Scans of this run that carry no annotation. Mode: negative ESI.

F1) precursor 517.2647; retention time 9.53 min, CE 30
LESS ABUNDANT (10–50 %)	57.035, 128.874, 136.065, 141.051, 229.842, 242.176, 458.881, 470.526
ABUNDANT (> 50 %)	59.014

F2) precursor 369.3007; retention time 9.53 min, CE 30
LESS ABUNDANT (10–50 %)	60.896
ABUNDANT (> 50 %)	59.014, 311.224

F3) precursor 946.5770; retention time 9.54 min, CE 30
LOW ABUNDANCE (≤ 10 %)	301.219
ABUNDANT (> 50 %)	141.017

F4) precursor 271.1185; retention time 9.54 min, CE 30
LESS ABUNDANT (10–50 %)	59.014, 87.009, 110.105
ABUNDANT (> 50 %)	271.120

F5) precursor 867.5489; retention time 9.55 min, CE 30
LOW ABUNDANCE (≤ 10 %)	103.012, 116.061, 152.950, 168.044, 507.333, 508.337
LESS ABUNDANT (10–50 %)	257.228, 258.232, 283.256, 304.229, 792.544, 793.550
ABUNDANT (> 50 %)	281.249, 282.252, 301.217, 302.221, 303.223

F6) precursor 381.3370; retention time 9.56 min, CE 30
ABUNDANT (> 50 %)	96.253

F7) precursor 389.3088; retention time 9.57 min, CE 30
LOW ABUNDANCE (≤ 10 %)	224.948
LESS ABUNDANT (10–50 %)	87.009
ABUNDANT (> 50 %)	59.014

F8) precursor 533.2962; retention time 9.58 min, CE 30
LESS ABUNDANT (10–50 %)	64.038, 112.895
ABUNDANT (> 50 %)	59.014, 87.008

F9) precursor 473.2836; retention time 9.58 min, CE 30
LOW ABUNDANCE (≤ 10 %)	64.934, 66.068, 143.072, 307.229, 467.958
LESS ABUNDANT (10–50 %)	59.014
ABUNDANT (> 50 %)	473.281

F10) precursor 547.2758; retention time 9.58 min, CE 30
ABUNDANT (> 50 %)	59.014, 74.933, 124.001, 480.169

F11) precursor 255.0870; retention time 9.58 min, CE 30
ABUNDANT (> 50 %)	87.008

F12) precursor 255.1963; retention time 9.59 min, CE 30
LOW ABUNDANCE (≤ 10 %)	211.133
ABUNDANT (> 50 %)	255.197

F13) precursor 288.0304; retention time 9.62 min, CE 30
LOW ABUNDANCE (≤ 10 %)	185.963, 228.980
LESS ABUNDANT (10–50 %)	203.973, 227.973
ABUNDANT (> 50 %)	59.014

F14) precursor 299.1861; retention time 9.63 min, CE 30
LESS ABUNDANT (10–50 %)	59.014, 87.008, 121.030, 216.780, 217.004
ABUNDANT (> 50 %)	299.188

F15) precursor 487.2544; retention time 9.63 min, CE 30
ABUNDANT (> 50 %)	59.014, 115.757, 143.071, 169.241, 216.590, 474.005

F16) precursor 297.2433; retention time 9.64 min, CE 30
LOW ABUNDANCE (≤ 10 %)	253.256
ABUNDANT (> 50 %)	297.243

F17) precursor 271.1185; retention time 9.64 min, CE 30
LESS ABUNDANT (10–50 %)	57.035, 59.014, 183.104, 227.127
ABUNDANT (> 50 %)	87.009, 271.121

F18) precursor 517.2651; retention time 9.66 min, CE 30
ABUNDANT (> 50 %)	59.014, 77.052, 242.297, 276.199

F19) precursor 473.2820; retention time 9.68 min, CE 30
LOW ABUNDANCE (≤ 10 %)	143.070, 247.292
LESS ABUNDANT (10–50 %)	59.014, 87.009
ABUNDANT (> 50 %)	473.283

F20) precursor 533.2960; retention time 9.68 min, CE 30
ABUNDANT (> 50 %)	59.013, 59.608, 65.429, 76.838, 109.868, 117.363, 121.091, 272.661

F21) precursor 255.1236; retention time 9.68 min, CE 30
ABUNDANT (> 50 %)	245.204, 255.125

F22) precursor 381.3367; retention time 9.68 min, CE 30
LESS ABUNDANT (10–50 %)	80.088, 192.062, 274.940
ABUNDANT (> 50 %)	381.331

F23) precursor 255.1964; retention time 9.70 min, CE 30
LOW ABUNDANCE (≤ 10 %)	255.086, 255.123, 255.162, 255.260
LESS ABUNDANT (10–50 %)	255.197
ABUNDANT (> 50 %)	255.232

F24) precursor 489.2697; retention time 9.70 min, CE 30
LESS ABUNDANT (10–50 %)	68.045, 143.071, 207.244, 237.254
ABUNDANT (> 50 %)	59.014, 87.009, 489.275

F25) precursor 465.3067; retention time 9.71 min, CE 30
LESS ABUNDANT (10–50 %)	147.825, 155.800
ABUNDANT (> 50 %)	59.014, 405.287

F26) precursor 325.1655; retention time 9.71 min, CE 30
ABUNDANT (> 50 %)	101.918, 145.910, 160.843, 210.075, 238.725, 281.213

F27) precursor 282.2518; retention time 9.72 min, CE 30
LOW ABUNDANCE (≤ 10 %)	51.539, 78.657, 81.288, 261.731
ABUNDANT (> 50 %)	282.252

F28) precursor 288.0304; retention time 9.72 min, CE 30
LOW ABUNDANCE (≤ 10 %)	185.962, 203.972
LESS ABUNDANT (10–50 %)	227.973
ABUNDANT (> 50 %)	59.014

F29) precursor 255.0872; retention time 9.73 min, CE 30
ABUNDANT (> 50 %)	87.008, 255.091

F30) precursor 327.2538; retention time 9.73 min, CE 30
LESS ABUNDANT (10–50 %)	82.114, 140.906, 163.812, 169.123, 177.921
ABUNDANT (> 50 %)	59.014, 327.256

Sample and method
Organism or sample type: Caenorhabditis elegans
Acquired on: Thermo Orbitrap ID-X Tribrid
Sample: method: negative mode lipidomics, C18; material: whole worms (day 1 adults); medium: NGM plates with OP50, 51 mM NaCl; genotype: osm-8(dr170) mutant; time: day 1 adult; chromatography: Reversed phase; Thermo Accucore Vanquish C18+ UHPLC (100 x 2.1mm, 1.5um)
Project: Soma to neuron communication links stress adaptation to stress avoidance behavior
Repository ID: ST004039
